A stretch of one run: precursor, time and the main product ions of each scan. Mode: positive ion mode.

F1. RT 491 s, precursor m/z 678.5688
strong (>30%): 381.3011 678.5746
medium (5-30%): 379.2846 407.3179 573.4888 601.5218 643.5577 661.5592
weak (<5%): 117.0552 237.2236 245.2268 263.2339 265.2519 299.2661 313.2791 314.2825 339.2910 340.2888 341.3027 343.3106 353.2681 353.3065 354.3056 355.2799 355.3135 378.3088 409.3333 660.6393 661.4547

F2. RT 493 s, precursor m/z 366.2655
strong (>30%): 88.1130
medium (5-30%): 366.2654
weak (<5%): 81.0701 95.0882 148.1140 223.1110 274.2711 279.0916 284.3096

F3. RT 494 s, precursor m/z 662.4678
strong (>30%): 339.2902 341.3051 627.5360 645.5452
medium (5-30%): 203.1794 269.2261 271.2417 287.2370 289.2513 361.2732 363.2905
weak (<5%): 119.0854 121.1008 133.1003 135.1169 145.1004 149.1321 171.1153 173.1315 175.1456 185.1320 187.1467 189.1633 191.1780 205.1947 245.2272 259.2387 265.2557 285.2843 313.2746 357.3016 365.3065 547.4712 644.6338 660.4728

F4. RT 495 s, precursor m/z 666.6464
strong (>30%): 631.5580
medium (5-30%): 314.2768 339.2897 340.2927 341.2979 366.3086 367.3023 648.6282 649.5698
weak (<5%): 300.2844 313.2738 315.2814 318.2884 342.3066 343.3105 363.2895 364.2927 365.3011 368.3242 369.3233 381.2986 391.3217 392.3222 393.3260 395.3130 575.5038 589.5222 629.5512 630.5535

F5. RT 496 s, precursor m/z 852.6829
strong (>30%): 711.6306 852.6938
medium (5-30%): 669.6373 793.6321
weak (<5%): 184.0733 423.3827 668.6332 792.6279

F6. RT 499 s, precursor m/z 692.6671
strong (>30%): 339.2888 340.2934 392.3247 393.3293 657.5740 675.5846
medium (5-30%): 300.2771 317.2827 318.2883 319.2910 341.2961 391.3192 577.5208
weak (<5%): 59.0628 135.1163 219.2096 265.2533 266.2551 299.2731 301.1393 301.2803 364.2987 365.3040 366.3095 367.3163 394.3368 395.3420 413.2690 414.2718 420.3600 421.3579 583.5449 655.5694 656.5681 674.5865 674.6670

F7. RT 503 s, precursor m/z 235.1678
strong (>30%): 235.1707
medium (5-30%): 179.1062
weak (<5%): 57.0686 57.0787 87.0557 95.0869 119.0826 123.0441 152.0886 163.0710 217.1839 217.2014

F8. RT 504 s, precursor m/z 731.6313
strong (>30%): 731.6246
medium (5-30%): 59.0630 184.0752 630.6227 671.5376
weak (<5%): 69.0476 185.0746 330.2315 354.2764 381.3170 382.2971 590.5225 612.5960 612.6266 626.5065 630.5898 682.6023 713.5250 713.5382 714.5641 714.6037

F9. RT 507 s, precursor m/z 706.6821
strong (>30%): 706.6835
medium (5-30%): 59.0634 630.6136
weak (<5%): 184.0736 264.2682 605.6118 612.6183 648.6259 704.4310 704.4598

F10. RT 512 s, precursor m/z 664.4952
strong (>30%): 341.3053 629.5521
medium (5-30%): 271.2423 289.2524 363.2898 647.5634
weak (<5%): 121.1010 205.1951 267.2678 285.2784 339.2903 359.3173 365.3056 495.2662 496.2675 552.3335 608.3952 646.6451

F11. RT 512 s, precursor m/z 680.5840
strong (>30%): 381.3002 409.3314 575.5044 663.4551 680.5872
medium (5-30%): 342.3080 495.2663 551.3294 603.5349 607.3913 645.5676 663.5748
weak (<5%): 59.0625 135.1161 145.0864 237.2216 265.2516 286.2617 303.2665 304.2711 339.2899 341.3052 343.3128 353.2686 355.2839 355.3149 356.3256 357.3251 377.3047 378.3093 379.3122 383.3165 407.3160 439.2006 604.6029 678.4241

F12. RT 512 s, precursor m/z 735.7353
strong (>30%): 735.7315
medium (5-30%): 88.1122 184.0716 630.6219 648.6313
weak (<5%): 59.0617 185.0774 262.2505 264.2696 282.2726 321.2053 337.2544 349.2407 447.3423 550.4945 612.6124 634.5566 648.6813 675.5087 675.5293 700.5945 700.6086 718.5932

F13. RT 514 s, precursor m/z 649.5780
strong (>30%): 631.6216
medium (5-30%): 262.2537 263.2566 264.2690 265.2715 613.6123
weak (<5%): 250.2530 251.2550 280.2639 281.2669 282.2791 339.2884 367.3206 601.6122 630.6221

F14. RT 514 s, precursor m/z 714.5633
strong (>30%): 714.5680
medium (5-30%): 415.2850 443.3177 575.4994
weak (<5%): 339.2859 369.3375 379.3061 407.3969 417.3044 441.2999 573.4703 599.4907 679.5442 679.5900 696.6139 697.5791 697.6008

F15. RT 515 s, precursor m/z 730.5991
strong (>30%): 367.3380 381.3045 385.3476 407.3206 695.5925 713.6029
medium (5-30%): 184.0728 205.1962 255.2117 278.2788 315.2847 325.2655 327.2903 339.2875 371.3377 409.3326 431.3218 431.3518 433.3319 443.3606 445.3634 447.3460 459.3803 461.3591 589.5262 615.5364 625.5187 625.5463 644.6383 662.6477 665.4212 670.6074 672.6177 672.6386 712.6265 713.5198

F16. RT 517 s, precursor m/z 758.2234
strong (>30%): 758.2230
medium (5-30%): 184.0728 281.0509 341.0203 355.0666 429.0884 503.1032
weak (<5%): 147.0649 207.0320 221.0856 266.9978 295.1024 326.9609 339.2934 369.1137 415.0357 475.0076 489.0692 617.5443 657.6415 755.7969

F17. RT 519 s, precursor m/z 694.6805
strong (>30%): 659.5897
medium (5-30%): 59.0626 340.2935 394.3387 395.3167 409.3317 423.3509 575.5029 579.5321 589.5216 676.6608 677.5978
weak (<5%): 265.2520 300.2889 313.2727 314.2799 339.2903 341.2985 342.3043 366.3117 367.3162 368.3254 369.3254 381.3003 392.3284 393.3375 420.3488 421.3613 422.3748 603.5367 617.5517 618.6238 657.5802 658.5878 658.6595

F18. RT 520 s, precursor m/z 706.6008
strong (>30%): 409.3305 706.6024
medium (5-30%): 381.2995 407.3151 435.3479 601.5201
weak (<5%): 59.0629 121.1023 145.0863 184.0715 245.2265 263.2365 265.2534 291.2625 317.2845 339.2891 355.2846 369.3069 383.3194 385.3473 405.2959 433.3334 437.3592 465.3942 517.4149 545.4682 547.4737 573.4844 591.5393 629.5520 630.6110 648.6359 671.5828 689.5822

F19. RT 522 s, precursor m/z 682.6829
strong (>30%): 647.5905 665.4578
medium (5-30%): 59.0626 339.2901 340.2913 341.2964 382.3383 383.3387 409.3371 553.3320 609.3990 619.6210 665.5923
weak (<5%): 326.2744 327.2922 353.3046 354.3168 355.3127 366.3064 368.3201 369.3180 381.3034 381.3333 394.3433 395.3476 396.3485 411.3536 423.3737 496.2719 497.2656 535.4794 552.3412 577.5114 605.5476 637.6307 646.5954

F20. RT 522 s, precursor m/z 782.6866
strong (>30%): 549.4903 577.5182 782.6797
medium (5-30%): 184.0700 313.2751 491.4124 493.4226 495.4409 509.4200 521.4552 523.4705 537.4453 565.4794 599.5021 641.6223 697.5703 723.4937 765.6552
weak (<5%): 146.9804 239.2363 311.2510 311.2681 332.2920 339.2831 409.3274 465.3946 519.4295 535.4927 551.5216 565.5159 595.5417 641.5665 641.6610 697.6068 700.5507 720.5516

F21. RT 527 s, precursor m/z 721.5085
strong (>30%): 721.5083
medium (5-30%): 686.6100 704.6193
weak (<5%): 59.0625 102.1281 313.2705 315.2835 339.2854 340.2959 368.3271 396.3243 409.3246 421.3355 421.3710 422.3326 423.3395 423.3553 424.3572 436.3522 449.3504 450.3614 548.5031 580.5366 602.5134 606.5453 616.5344 620.6482 630.5565 644.6066 685.6010 703.6232 719.2044

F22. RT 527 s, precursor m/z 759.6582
strong (>30%): 59.0629 184.0733 618.6339
medium (5-30%): 185.0748 185.0826 281.0492 282.0463 424.3624 503.1206 505.4493 507.4641 534.4857 605.5663 618.5634 658.6237 661.5737 674.5852 742.6526
weak (<5%): 381.3033

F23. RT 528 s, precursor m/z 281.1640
strong (>30%): 149.0228 150.0262 151.0277
medium (5-30%): 206.0862 207.0906 281.1648
weak (<5%): 57.0707 65.0398 93.0322 121.0270 122.0312 123.0336 198.0814 205.0855 263.2473

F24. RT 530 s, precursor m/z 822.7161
strong (>30%): 822.7191
medium (5-30%): 523.4359 535.4702 549.4821 575.5021 787.6871
weak (<5%): 264.2676 292.3023 505.4214 507.4421 509.4577 519.4476 521.4531 522.4106 523.4767 531.4460 533.4578 537.4647 547.4736 550.4918 551.4703 559.4797 561.4874 563.4764 563.5102 577.4780 577.5133 589.5167 605.5190 642.6516 644.6774 660.6744 769.6753 804.7239 805.6790 805.7062

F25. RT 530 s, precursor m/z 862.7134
strong (>30%): 862.7227
medium (5-30%): 545.4559 547.4722 573.4883 575.5023 827.7109 845.7145
weak (<5%): 184.0723 311.2569 339.2929 521.4567 549.4841 562.4566 563.4661 565.4794 571.4670 574.4949 576.5057 577.5091 589.4873 591.4916 593.5140 601.5194 603.5363 809.6980 844.7534

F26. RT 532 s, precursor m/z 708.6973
strong (>30%): 409.3325 603.5368
medium (5-30%): 59.0629 381.3004 437.3634 575.5026 631.5683 632.6357 691.5917
weak (<5%): 265.2505 423.3568 463.3797 465.3975 491.4163 493.4263 519.4451 521.4579 547.4739 650.6487 663.4581 673.6052

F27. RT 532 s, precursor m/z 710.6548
strong (>30%): 59.0627 409.3307 410.3355 411.3378 605.5416
medium (5-30%): 265.2704 381.3039 382.3038 383.3036 437.3607 438.3694 439.3711 493.4138 576.5058 577.5085 604.5394 633.5837 633.6323 633.6607 634.6412 634.6572 651.6456 693.6008
weak (<5%): 60.0660 264.2692 266.2583 464.3829 465.3754 466.3871 522.4562 523.4633 549.4860 603.5285 652.6448 708.4539

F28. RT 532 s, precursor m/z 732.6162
strong (>30%): 732.6169
medium (5-30%): 184.0727 409.3322 627.5298 697.6105 715.6171
weak (<5%): 145.0835 191.1771 205.1943 271.2415 289.2528 325.2785 327.2892 339.2881 359.3386 367.3324 371.3263 373.3566 385.3498 411.3444 433.3321 433.3582 435.3444 435.3674 445.3603 447.3736 461.3550 461.3785 463.3827 545.4514 591.5334 601.5234 672.6292 674.6367 714.6741 730.2700

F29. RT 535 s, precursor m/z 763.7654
strong (>30%): 763.7636
medium (5-30%): 88.1131 184.0728 447.3275 658.6515
weak (<5%): 59.0636 185.0737 186.0745 264.2762 481.3133 578.5107 578.5331 614.6334 632.6312 650.6498 655.5499 676.6445 685.5674 699.6136 715.5671 745.5909 746.6956 761.1729 761.2916

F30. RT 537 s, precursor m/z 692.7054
strong (>30%): 692.7018
medium (5-30%): 59.0620 301.1410 341.3059 369.3339 413.2695 414.2729 577.5211 657.5856 675.5940
weak (<5%): 71.0857 239.2375 264.2734 289.2512 292.3007 299.2755 302.1464 305.2499 306.3097 313.3094 317.2883 339.2915 363.2891 367.3225 391.3210 393.3232 421.3643 423.3818 616.6447 632.6429 634.6522 634.6780 674.6650 674.6932 675.4904 690.4902

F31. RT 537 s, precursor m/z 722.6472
strong (>30%): 423.3650 687.6201 722.6493
medium (5-30%): 339.2893 340.2912 341.2962 422.3712 705.6254
weak (<5%): 88.1128 121.1026 135.1166 147.1167 149.1326 161.1327 163.1485 175.1487 177.1633 189.1634 203.1787 215.1795 217.1944 229.1930 245.1904 247.2066 273.2223 299.2377 311.2556 312.2624 313.2634 405.3520 421.3701 450.4020 451.3953 605.5395 686.6213 705.4867

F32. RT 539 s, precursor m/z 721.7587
strong (>30%): 686.6172
medium (5-30%): 339.2897 340.2934 421.3676 422.3718 450.4023 704.6274
weak (<5%): 88.1130 311.2572 312.2609 313.2742 314.2762 397.2756 447.3825 448.3875 449.3986 604.5394 685.6133

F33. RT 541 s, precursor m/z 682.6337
strong (>30%): 647.5982 682.6392
medium (5-30%): 299.2588 313.2733 327.2911 339.2882 383.3513 395.3540 409.3659 423.3815 665.4660 665.6093
weak (<5%): 311.2582 355.3212 367.3248 411.3852 553.3391 577.5221 609.4018

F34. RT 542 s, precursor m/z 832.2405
strong (>30%): 832.2415
medium (5-30%): 281.0509 355.0703
weak (<5%): 147.0653 207.0325 221.0834 267.0001 295.1028 326.9670 341.0176 369.1180 400.9832 415.0393 429.0899 489.0559 503.1081 547.4692 577.1289 691.6519 772.6089 815.2261 815.7133

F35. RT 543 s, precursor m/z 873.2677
strong (>30%): 873.2665
medium (5-30%): 184.0743 575.5015 601.5165
weak (<5%): 59.0628 339.3027 536.4609 549.4459 549.4667 550.4578 573.4944 574.4520 574.4985 576.4945 577.5416 588.4861 589.5441 590.5206 601.4786 603.5138 603.5427 604.5282 786.5968 838.6706 838.7115 855.7213 855.7658 856.6486 856.7089 856.7369 870.4902

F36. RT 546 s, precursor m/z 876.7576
strong (>30%): 876.7637
medium (5-30%): 559.4696 561.4891 575.5023 577.5029 587.5049 589.5156 591.4992 603.5326 605.5087 841.7259
weak (<5%): 59.0631 184.0712 311.2609 339.2930 535.4681 547.4723 549.4860 563.5025 573.4897 574.4915 576.4901 578.4920 579.4907 585.4821 590.5164 601.5189 604.5322 607.5131 617.5262 619.5286 823.7135 858.6816 859.7364 873.9742

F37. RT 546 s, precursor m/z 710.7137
strong (>30%): 439.3772 465.3944 493.4235 521.4561 675.6124
medium (5-30%): 340.2941 410.3711 411.3451 423.3596 467.4094 647.6551 693.6209
weak (<5%): 59.0619 183.1720 237.2234 311.2566 312.2628 325.2739 326.2820 339.2846 341.2986 409.3304 409.3575 410.3391 424.3878 425.3926 437.3676 438.3970 451.3734 479.4093 507.4413 549.4844 563.5059 591.5379 605.5485 674.6354

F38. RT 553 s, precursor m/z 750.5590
strong (>30%): 750.5568
medium (5-30%): 88.1123
weak (<5%): 135.1127 424.3439 425.3582 449.3692 451.3825 453.3818 478.4057 479.3998 480.4137 481.4157 496.5011 506.4375 522.5218 523.5370 524.5156 533.4688 541.5348 562.4884 563.5098 565.5222 576.5118 577.5114 649.6466 709.3632 715.6044 715.6299 732.7062 733.6208 733.6525 748.1635

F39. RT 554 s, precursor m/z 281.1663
strong (>30%): 149.0236 150.0257 151.0282
medium (5-30%): 206.0903 207.0916 281.1626
weak (<5%): 57.0741 121.0264 122.0335 123.0336 161.0032 205.0859 239.1565

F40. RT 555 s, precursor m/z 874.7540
strong (>30%): 874.7507
medium (5-30%): 563.4999 575.4814 577.4912 589.5046 601.5151 603.5181 839.7109 857.7385
weak (<5%): 184.0733 259.2065 339.2947 547.4645 549.4745 551.4664 557.4597 559.4849 561.4780 565.4641 565.4901 573.4917 574.4883 576.5103 585.4902 587.5010 591.5177 592.4969 602.5219 604.5418 605.5165 615.5198 629.5251 689.6369 856.7452 857.6861 871.9601

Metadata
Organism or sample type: Homo sapiens
This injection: medium: delipidated serum DMEM; material: HuH-7_Lok liver cell line cells; genotype: TM6SF2 knockdown (shRNA); dose: 200 µM oleate for 24 h; strain: HuH-7_Lok; treatment: BSA-oleate
Project: Metabolomics Workbench ST000679 - GNPS - Functional genomics study on Non Alcoholic fatty liver disease (NAFLD) - part II
